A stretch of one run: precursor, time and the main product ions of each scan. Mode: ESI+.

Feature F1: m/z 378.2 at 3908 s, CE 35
360.4 (100.00%)
342.9 (55.91%)
342.1 (41.60%)
361.1 (33.76%)
151.2 (32.52%)
176.9 (29.59%)
193.1 (20.87%)
158.9 (15.98%)
221.1 (13.92%)
216.7 (12.62%)
112.9 (12.24%)
153.1 (11.37%)
295.3 (11.08%)
316.0 (9.83%)
140.9 (9.53%)
127.2 (9.30%)
189.2 (8.61%)
337.1 (8.12%)
214.2 (8.04%)
325.1 (8.04%)
248.4 (7.21%)
217.4 (6.81%)
156.7 (6.55%)
304.3 (6.54%)
291.3 (6.39%)
171.3 (6.04%)
288.5 (5.60%)
169.1 (5.28%)
209.4 (5.19%)
166.8 (5.15%)
149.3 (4.79%)
165.3 (4.36%)
328.8 (4.31%)
237.1 (4.31%)
120.9 (4.01%)
173.4 (3.89%)

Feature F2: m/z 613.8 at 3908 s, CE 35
413.5 (100.00%)
551.1 (67.82%)
339.5 (66.36%)
580.9 (51.17%)
432.0 (45.46%)
493.6 (41.80%)
289.1 (41.41%)
583.5 (40.41%)
299.2 (40.26%)
595.9 (39.28%)
556.4 (37.60%)
570.7 (35.99%)
613.9 (32.06%)
572.2 (30.83%)
575.3 (29.44%)
483.5 (28.44%)
574.7 (28.27%)
605.1 (26.81%)
576.6 (25.49%)
579.2 (24.83%)
567.3 (23.03%)
500.1 (21.51%)
388.1 (20.28%)
365.0 (17.81%)
205.0 (13.73%)
379.2 (11.85%)
275.0 (11.00%)

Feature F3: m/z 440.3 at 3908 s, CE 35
422.3 (100.00%)
158.9 (34.55%)
278.1 (27.64%)
277.4 (23.90%)
404.5 (23.03%)
383.3 (21.15%)
420.2 (20.53%)
347.4 (17.92%)
211.2 (16.37%)
261.2 (14.93%)
351.5 (14.72%)
381.6 (13.71%)
353.3 (12.20%)
265.7 (11.79%)
394.3 (11.40%)
171.1 (10.59%)
395.3 (10.28%)
295.1 (10.18%)
407.5 (9.86%)
365.7 (8.70%)
302.2 (8.69%)
406.5 (7.72%)
173.1 (7.25%)
369.4 (6.80%)
408.8 (6.46%)
380.1 (6.38%)
313.2 (5.42%)
360.1 (4.94%)
325.3 (4.91%)
397.4 (4.44%)
232.9 (3.96%)
387.5 (3.49%)

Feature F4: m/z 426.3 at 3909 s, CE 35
408.4 (100.00%)
409.5 (57.57%)
395.0 (25.44%)
174.5 (25.02%)
365.8 (23.65%)
195.1 (20.61%)
331.1 (18.79%)
159.1 (17.65%)
366.8 (16.55%)
392.3 (12.89%)
383.2 (12.77%)
165.3 (12.52%)
407.3 (12.18%)
327.1 (11.41%)
382.2 (10.13%)
152.9 (9.71%)
339.1 (9.53%)
354.0 (8.48%)
281.5 (8.40%)
379.8 (8.37%)
313.4 (8.01%)
308.4 (7.75%)
381.3 (7.34%)
319.0 (7.33%)
405.2 (7.04%)
367.4 (7.01%)
171.2 (6.59%)
247.2 (5.23%)
390.7 (4.99%)
232.0 (4.90%)
328.7 (4.90%)
385.1 (4.31%)
241.5 (4.28%)
262.9 (3.87%)
315.1 (3.63%)
283.5 (3.63%)

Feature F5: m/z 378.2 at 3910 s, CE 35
361.0 (100.00%)
342.9 (79.93%)
360.1 (44.68%)
288.7 (33.47%)
131.1 (21.80%)
144.7 (21.14%)
183.2 (13.65%)
167.2 (13.53%)
289.3 (11.99%)
347.0 (11.66%)
328.8 (11.27%)
138.9 (11.15%)
337.4 (9.67%)
141.1 (9.14%)
176.9 (9.11%)
332.7 (8.79%)
258.3 (8.70%)
126.7 (8.63%)
326.8 (8.53%)
293.8 (8.53%)
207.2 (7.67%)
329.4 (7.60%)
113.1 (7.28%)
229.2 (7.23%)
211.3 (6.35%)
273.2 (6.35%)
209.5 (6.05%)
143.0 (5.63%)
128.1 (5.46%)
179.1 (5.05%)
309.2 (5.02%)
348.5 (4.98%)
165.1 (4.90%)
285.1 (4.79%)
193.2 (4.35%)
282.9 (4.28%)

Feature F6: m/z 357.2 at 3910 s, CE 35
339.3 (100.00%)
315.8 (8.31%)
321.4 (7.51%)
311.1 (3.49%)

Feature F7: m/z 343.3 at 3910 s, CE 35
325.2 (100.00%)
307.3 (5.05%)
326.3 (2.01%)

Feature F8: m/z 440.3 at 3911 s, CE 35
422.1 (100.00%)
249.2 (45.04%)
394.1 (33.33%)
255.3 (23.78%)
279.3 (22.47%)
386.8 (20.58%)
404.5 (20.19%)
197.1 (18.14%)
211.4 (15.81%)
381.2 (15.48%)
382.3 (13.75%)
398.4 (12.45%)
367.3 (11.91%)
399.2 (11.33%)
380.3 (10.36%)
203.2 (9.99%)
157.2 (9.78%)
374.1 (9.59%)
179.0 (9.39%)
356.9 (9.13%)
370.2 (8.23%)
353.5 (7.64%)
340.9 (6.96%)
171.0 (6.95%)
386.1 (6.29%)
169.2 (4.15%)
195.1 (4.06%)
338.3 (4.06%)
391.3 (4.03%)
321.6 (3.16%)

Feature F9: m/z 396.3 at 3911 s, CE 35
378.3 (100.00%)
379.3 (23.57%)
367.9 (20.65%)
352.0 (12.43%)
225.2 (10.65%)
235.3 (10.50%)
173.2 (8.56%)
355.1 (7.54%)
353.4 (7.17%)
360.7 (5.90%)
344.9 (5.10%)
346.8 (5.10%)
195.1 (5.06%)
254.2 (4.72%)
350.1 (4.55%)
374.2 (3.68%)
278.2 (3.24%)
323.2 (2.69%)
268.2 (2.48%)
135.9 (2.47%)

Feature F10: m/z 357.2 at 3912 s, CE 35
339.3 (100.00%)
321.3 (9.98%)
315.8 (3.07%)
311.3 (2.44%)

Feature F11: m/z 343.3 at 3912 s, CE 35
325.3 (100.00%)
307.3 (4.21%)
326.2 (2.58%)
308.2 (2.37%)
302.0 (2.18%)

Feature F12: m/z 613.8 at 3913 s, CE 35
595.4 (100.00%)
555.6 (32.93%)
534.5 (25.81%)
353.4 (25.71%)
263.1 (25.61%)
492.5 (24.72%)
399.4 (24.28%)
582.7 (19.45%)
359.1 (18.86%)
409.9 (17.42%)
567.5 (9.58%)
323.2 (8.72%)
550.1 (7.94%)

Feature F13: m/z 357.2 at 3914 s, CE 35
339.3 (100.00%)
321.3 (7.01%)
315.2 (2.69%)

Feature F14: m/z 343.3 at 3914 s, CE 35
325.3 (100.00%)
326.1 (7.14%)
237.3 (3.66%)
307.3 (3.01%)
311.9 (2.82%)
301.5 (2.13%)
111.2 (2.04%)

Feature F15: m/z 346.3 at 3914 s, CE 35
328.3 (100.00%)
315.1 (75.29%)
329.2 (69.04%)
297.2 (68.51%)
311.1 (58.30%)
275.4 (51.27%)
293.2 (40.72%)
302.0 (33.01%)
304.5 (30.27%)
243.2 (28.44%)
269.1 (27.17%)
327.5 (20.42%)
255.1 (17.54%)
257.0 (16.94%)
190.3 (16.70%)
227.1 (16.33%)
305.2 (14.61%)
310.3 (13.33%)
127.3 (11.82%)
238.8 (11.57%)
229.1 (11.49%)
211.2 (10.94%)
174.9 (10.71%)
109.2 (10.21%)
317.9 (10.16%)
218.3 (9.28%)
292.2 (8.84%)
301.1 (8.76%)
286.2 (8.23%)
241.2 (7.84%)
191.1 (7.57%)
243.9 (7.56%)
199.2 (7.45%)
115.0 (7.02%)
253.2 (6.88%)
300.0 (6.80%)

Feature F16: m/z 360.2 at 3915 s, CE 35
342.3 (100.00%)
324.3 (69.38%)
311.1 (65.09%)
343.0 (62.35%)
289.2 (45.07%)
341.7 (40.06%)
275.2 (35.94%)
325.3 (32.50%)
249.1 (28.44%)
307.5 (24.84%)
251.2 (24.73%)
197.3 (19.59%)
168.9 (18.63%)
257.1 (17.83%)
165.2 (16.59%)
159.3 (12.87%)
209.2 (11.54%)
173.1 (11.10%)
207.1 (10.77%)
151.2 (10.24%)
141.0 (10.05%)
316.5 (10.03%)
231.3 (9.99%)
263.3 (9.65%)
296.0 (9.28%)
223.2 (9.18%)
113.1 (8.11%)
329.0 (8.11%)
225.1 (8.09%)
328.2 (7.96%)
213.2 (7.67%)
193.1 (7.62%)
212.1 (7.51%)
191.3 (7.09%)
314.1 (6.93%)
296.7 (6.41%)

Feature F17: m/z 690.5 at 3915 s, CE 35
576.1 (100.00%)
585.2 (70.46%)
227.2 (65.23%)
409.9 (62.40%)
418.4 (57.62%)
405.4 (54.25%)
648.7 (48.49%)
446.1 (44.02%)
595.5 (43.95%)
649.9 (37.13%)
672.5 (36.11%)
505.6 (32.13%)
646.2 (22.23%)
414.7 (22.14%)
675.5 (20.50%)
479.3 (17.31%)
617.5 (17.25%)
537.2 (15.61%)
417.4 (12.52%)

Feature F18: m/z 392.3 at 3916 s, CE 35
149.0 (100.00%)
280.0 (93.99%)
278.9 (73.44%)
374.0 (47.31%)
163.1 (30.54%)
166.9 (26.07%)
285.1 (21.53%)
164.9 (19.17%)
178.1 (16.66%)
310.3 (16.38%)
260.2 (15.32%)
261.8 (15.26%)
151.1 (13.77%)
112.8 (13.51%)
273.3 (13.09%)
356.9 (12.74%)
292.1 (11.76%)
150.1 (11.61%)
347.4 (11.33%)
277.4 (11.12%)
334.2 (9.73%)
375.2 (8.73%)
360.9 (8.30%)
144.6 (7.67%)
197.2 (7.59%)
348.1 (7.52%)
325.3 (6.37%)
271.4 (6.24%)
251.1 (5.58%)
360.3 (4.82%)
233.5 (4.43%)
206.8 (4.14%)
147.2 (4.02%)
155.0 (3.70%)
145.4 (2.88%)

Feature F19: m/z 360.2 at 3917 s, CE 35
342.3 (100.00%)
325.2 (41.87%)
324.4 (41.28%)
343.2 (40.06%)
341.3 (30.13%)
311.2 (25.27%)
235.1 (14.49%)
315.4 (14.47%)
285.1 (13.56%)
281.2 (13.54%)
251.1 (13.33%)
289.0 (11.99%)
350.4 (11.49%)
211.3 (10.25%)
271.2 (10.08%)
284.5 (10.05%)
195.0 (9.86%)
223.2 (9.40%)
156.8 (9.03%)
225.3 (8.64%)
163.0 (7.75%)
318.9 (7.42%)
213.1 (7.41%)
121.0 (7.36%)
181.1 (7.10%)
123.1 (6.77%)
249.0 (6.44%)
231.2 (6.36%)
165.2 (6.34%)
236.9 (6.21%)
313.3 (6.16%)
193.1 (5.92%)
177.3 (5.43%)
112.9 (5.24%)
267.3 (4.92%)
265.3 (4.75%)

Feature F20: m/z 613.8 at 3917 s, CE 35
595.4 (100.00%)
426.6 (70.46%)
575.3 (52.15%)
455.3 (49.71%)
507.5 (49.46%)
559.6 (40.45%)
532.1 (38.09%)
334.4 (27.51%)
539.2 (23.75%)
359.2 (17.85%)
441.3 (13.89%)
513.3 (8.48%)

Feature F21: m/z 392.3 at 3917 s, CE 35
280.1 (100.00%)
149.0 (61.38%)
375.2 (53.42%)
150.1 (52.44%)
343.3 (49.83%)
374.4 (42.82%)
166.8 (40.72%)
279.2 (28.22%)
341.4 (17.71%)
207.1 (14.83%)
346.2 (13.31%)
151.0 (13.11%)
222.6 (11.36%)
167.9 (11.05%)
306.4 (9.59%)
126.9 (9.49%)
298.3 (9.48%)
261.8 (9.44%)
291.1 (9.28%)
195.2 (9.13%)
383.6 (9.09%)
313.0 (8.65%)
269.3 (8.02%)
292.1 (7.86%)
265.4 (7.52%)
330.5 (7.51%)
259.9 (7.48%)
361.3 (6.00%)
239.2 (5.81%)
282.7 (5.76%)
147.2 (5.67%)
373.6 (5.23%)
275.0 (5.21%)
243.1 (4.92%)
183.2 (4.15%)
320.4 (4.07%)

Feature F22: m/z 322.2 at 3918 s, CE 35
304.0 (100.00%)
185.1 (28.78%)
207.4 (20.79%)
266.2 (14.04%)
292.3 (12.56%)
281.2 (12.22%)
210.0 (11.23%)
113.0 (10.75%)
137.2 (9.77%)
288.3 (8.86%)
172.1 (8.72%)
280.1 (8.33%)
99.0 (7.99%)
286.4 (7.57%)
251.4 (6.69%)
262.2 (6.29%)
152.9 (5.97%)
276.0 (4.81%)

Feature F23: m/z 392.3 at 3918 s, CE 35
166.8 (100.00%)
214.7 (84.42%)
278.7 (80.47%)
153.1 (58.59%)
280.2 (55.91%)
375.1 (53.76%)
149.9 (50.10%)
343.2 (44.51%)
347.1 (42.63%)
168.0 (42.55%)
205.2 (40.41%)
182.3 (33.67%)
374.3 (25.24%)
179.2 (22.88%)
244.4 (22.52%)
135.1 (21.00%)
203.0 (15.67%)
148.8 (13.05%)
261.3 (12.85%)
321.0 (11.40%)
291.5 (10.09%)

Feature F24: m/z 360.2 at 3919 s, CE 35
343.1 (100.00%)
342.1 (74.02%)
325.3 (49.32%)
329.1 (43.31%)
324.7 (38.70%)
197.2 (26.59%)
319.0 (26.29%)
237.0 (24.77%)
311.1 (24.51%)
251.1 (23.16%)
289.1 (22.85%)
307.4 (22.27%)
168.9 (22.22%)
271.3 (20.04%)
275.3 (18.63%)
265.2 (16.86%)
293.3 (16.81%)
213.9 (16.43%)
193.3 (15.36%)
207.1 (15.32%)
119.1 (15.26%)
209.3 (15.12%)
225.0 (14.04%)
199.3 (11.48%)
316.3 (11.10%)
341.5 (10.37%)
269.4 (9.07%)
137.0 (8.83%)
201.0 (8.37%)
173.1 (8.26%)
222.8 (8.26%)
235.3 (8.20%)
281.8 (7.80%)
165.1 (7.70%)
175.1 (7.67%)
179.1 (7.29%)

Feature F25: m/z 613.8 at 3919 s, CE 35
595.3 (100.00%)
459.9 (60.35%)
578.0 (32.91%)
513.6 (19.86%)

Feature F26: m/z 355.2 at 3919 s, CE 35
337.3 (100.00%)
313.9 (43.90%)
319.2 (7.43%)
159.2 (4.46%)
311.3 (3.70%)
225.1 (3.60%)
210.2 (3.29%)
300.0 (2.50%)
283.2 (2.46%)

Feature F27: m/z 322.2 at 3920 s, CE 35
303.8 (100.00%)
305.2 (33.98%)
238.3 (31.91%)
275.9 (23.79%)
281.1 (19.43%)
137.1 (15.89%)
266.5 (15.55%)
110.9 (15.41%)
223.2 (15.33%)
314.2 (14.06%)
275.0 (11.55%)
277.8 (11.55%)
157.1 (10.47%)
249.2 (9.02%)
140.9 (8.78%)
231.0 (8.18%)
286.4 (8.01%)
287.4 (7.78%)
271.4 (6.78%)
226.2 (6.67%)
302.3 (6.52%)
208.7 (6.51%)
209.7 (5.83%)
147.2 (5.79%)
267.1 (4.40%)
290.9 (3.57%)
237.0 (3.56%)

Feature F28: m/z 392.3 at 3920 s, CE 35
264.1 (100.00%)
167.0 (85.35%)
149.1 (77.05%)
374.9 (61.62%)
318.2 (51.76%)
167.9 (47.53%)
292.1 (44.29%)
344.9 (39.48%)
221.2 (37.28%)
129.1 (32.18%)
150.3 (31.42%)
180.7 (28.76%)
212.8 (26.95%)
155.0 (26.29%)
329.4 (24.05%)
279.6 (20.91%)
347.3 (20.04%)
279.0 (18.26%)
136.9 (14.28%)
305.6 (14.14%)
327.8 (10.33%)
357.4 (10.25%)
320.5 (7.92%)
205.0 (7.81%)

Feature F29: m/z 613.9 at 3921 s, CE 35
582.3 (100.00%)
341.5 (81.93%)
516.2 (32.42%)

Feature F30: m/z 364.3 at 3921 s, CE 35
346.2 (100.00%)
328.8 (69.09%)
347.1 (31.54%)
310.9 (22.86%)
265.4 (15.53%)
132.0 (13.83%)
315.0 (12.63%)
277.3 (10.76%)
304.5 (10.09%)
119.0 (9.44%)
123.1 (8.47%)
233.1 (8.33%)
121.1 (8.31%)
199.1 (7.88%)
229.3 (7.51%)
333.0 (6.70%)
153.2 (6.39%)
282.9 (6.12%)
336.6 (5.67%)
296.8 (5.62%)
274.2 (5.24%)
264.2 (4.98%)
117.0 (4.49%)
211.1 (4.24%)
340.8 (4.23%)
272.0 (4.20%)
140.1 (4.18%)
182.0 (4.04%)
307.9 (3.79%)
152.1 (3.70%)
144.8 (3.66%)
219.4 (3.63%)
279.6 (3.63%)
323.0 (3.51%)
260.2 (3.37%)
287.4 (3.09%)

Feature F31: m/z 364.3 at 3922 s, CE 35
346.2 (100.00%)
328.7 (32.06%)
347.2 (29.15%)
323.0 (18.74%)
125.0 (14.23%)
165.0 (13.07%)
315.4 (12.09%)
156.9 (11.18%)
310.8 (10.19%)
304.4 (9.52%)
185.1 (9.35%)
348.8 (9.14%)
306.1 (9.12%)
276.0 (8.92%)
111.0 (8.81%)
295.1 (8.51%)
181.2 (8.44%)
183.0 (7.75%)
121.2 (7.18%)
277.3 (7.03%)
166.6 (6.98%)
239.3 (6.84%)
253.0 (6.83%)
355.3 (6.81%)
129.0 (5.64%)
320.9 (5.51%)
259.5 (5.47%)
113.1 (4.88%)
313.2 (4.68%)
135.0 (4.66%)
286.4 (4.51%)
287.1 (4.47%)
290.1 (4.28%)
320.3 (4.28%)
264.2 (4.14%)
208.8 (3.90%)

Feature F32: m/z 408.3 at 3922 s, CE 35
391.3 (100.00%)
390.2 (63.28%)
359.2 (16.43%)
386.8 (16.32%)
355.9 (16.20%)
316.5 (14.69%)
378.8 (13.77%)
373.4 (12.95%)
253.4 (11.55%)
182.0 (10.30%)
320.4 (9.01%)
341.5 (8.90%)
396.7 (7.63%)
287.1 (6.59%)
300.2 (6.35%)
399.0 (5.96%)
367.8 (5.93%)
282.3 (5.75%)
243.3 (5.66%)
209.0 (5.58%)
156.5 (5.51%)
364.4 (5.45%)
268.3 (5.20%)
267.2 (4.97%)
384.4 (4.87%)
123.2 (4.86%)
227.2 (4.82%)
380.4 (4.57%)
287.7 (4.54%)
181.3 (4.38%)
342.9 (4.36%)
333.1 (4.14%)
256.6 (3.93%)
126.7 (3.82%)
348.2 (3.81%)
168.7 (3.57%)

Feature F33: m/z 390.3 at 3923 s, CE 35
341.3 (100.00%)
373.1 (91.70%)
355.2 (59.57%)
359.1 (42.85%)
372.2 (31.79%)
354.5 (26.71%)
327.3 (25.44%)
326.5 (13.82%)
169.0 (8.56%)
212.9 (8.51%)
179.0 (8.20%)
349.1 (6.81%)
181.0 (6.63%)
279.2 (6.01%)
345.3 (5.42%)
344.3 (5.03%)
152.9 (4.98%)
175.1 (4.96%)
363.5 (4.72%)
124.9 (4.65%)
295.2 (4.34%)
339.4 (3.78%)
180.1 (3.65%)
157.0 (3.65%)
331.5 (3.64%)
191.0 (3.53%)
293.0 (3.41%)
309.1 (3.20%)
267.4 (2.65%)
270.8 (2.62%)
310.2 (2.62%)
116.7 (2.48%)
252.9 (2.33%)
261.4 (2.22%)
195.2 (2.20%)
325.2 (2.19%)

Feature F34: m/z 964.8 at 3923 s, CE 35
820.4 (100.00%)
956.4 (32.37%)
355.2 (19.62%)
794.1 (9.78%)
816.9 (8.86%)

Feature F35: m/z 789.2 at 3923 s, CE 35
603.6 (100.00%)
784.0 (13.35%)
627.3 (10.23%)
589.0 (8.95%)
415.8 (8.11%)
690.2 (7.85%)
655.2 (7.49%)
700.4 (6.45%)
754.3 (6.45%)
427.9 (3.96%)
771.1 (3.54%)

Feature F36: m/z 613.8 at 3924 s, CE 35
571.3 (100.00%)
596.4 (93.70%)
425.1 (87.65%)
348.6 (75.00%)
509.1 (73.10%)
613.7 (66.06%)
595.2 (51.76%)
427.2 (50.15%)
555.0 (46.56%)
523.6 (37.62%)
327.1 (35.74%)
358.2 (34.20%)
600.8 (32.93%)
507.2 (28.17%)
577.7 (25.85%)
529.4 (20.32%)
468.4 (17.00%)
417.4 (15.95%)
449.4 (13.21%)
498.5 (7.40%)

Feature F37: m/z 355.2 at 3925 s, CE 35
337.2 (100.00%)
314.0 (36.30%)
313.4 (27.59%)
197.3 (11.06%)
309.3 (9.73%)
275.2 (8.50%)
210.1 (7.34%)
175.1 (7.09%)
209.1 (5.29%)
170.1 (3.71%)
206.9 (3.03%)
221.2 (2.58%)
103.3 (2.22%)

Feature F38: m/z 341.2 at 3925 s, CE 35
323.3 (100.00%)
247.3 (5.54%)
253.2 (5.53%)
107.0 (5.51%)
305.2 (5.50%)
151.1 (3.92%)
289.3 (2.64%)
257.2 (2.47%)
161.2 (2.34%)
215.4 (2.26%)

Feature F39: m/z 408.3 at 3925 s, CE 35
390.7 (100.00%)
391.4 (51.42%)
197.1 (46.88%)
343.5 (34.59%)
349.3 (27.00%)
372.6 (25.83%)
213.4 (24.62%)
146.9 (22.69%)
253.4 (20.51%)
256.4 (19.73%)
285.3 (19.60%)
307.3 (16.70%)
126.9 (16.26%)
190.4 (15.31%)
308.5 (12.56%)
370.2 (12.30%)
161.1 (11.34%)
355.3 (11.32%)
341.1 (11.08%)
295.2 (10.75%)
260.0 (10.58%)
374.2 (8.23%)
227.2 (8.22%)
294.1 (8.09%)
371.9 (7.51%)
359.6 (6.90%)
344.5 (6.27%)
338.1 (4.48%)

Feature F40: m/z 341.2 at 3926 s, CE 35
323.3 (100.00%)
305.4 (11.04%)
313.0 (5.81%)
247.2 (5.42%)
263.3 (5.22%)
317.9 (5.21%)
295.2 (3.78%)
177.0 (3.50%)
189.0 (3.44%)
195.1 (3.36%)
297.3 (3.09%)
267.1 (2.91%)
265.4 (2.68%)
151.3 (2.29%)
163.3 (2.20%)
121.1 (2.18%)
283.4 (2.18%)
253.4 (2.04%)

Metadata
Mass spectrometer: LTQ-FT (Thermo Fisher Scientific)
This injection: blank or medium control
Title: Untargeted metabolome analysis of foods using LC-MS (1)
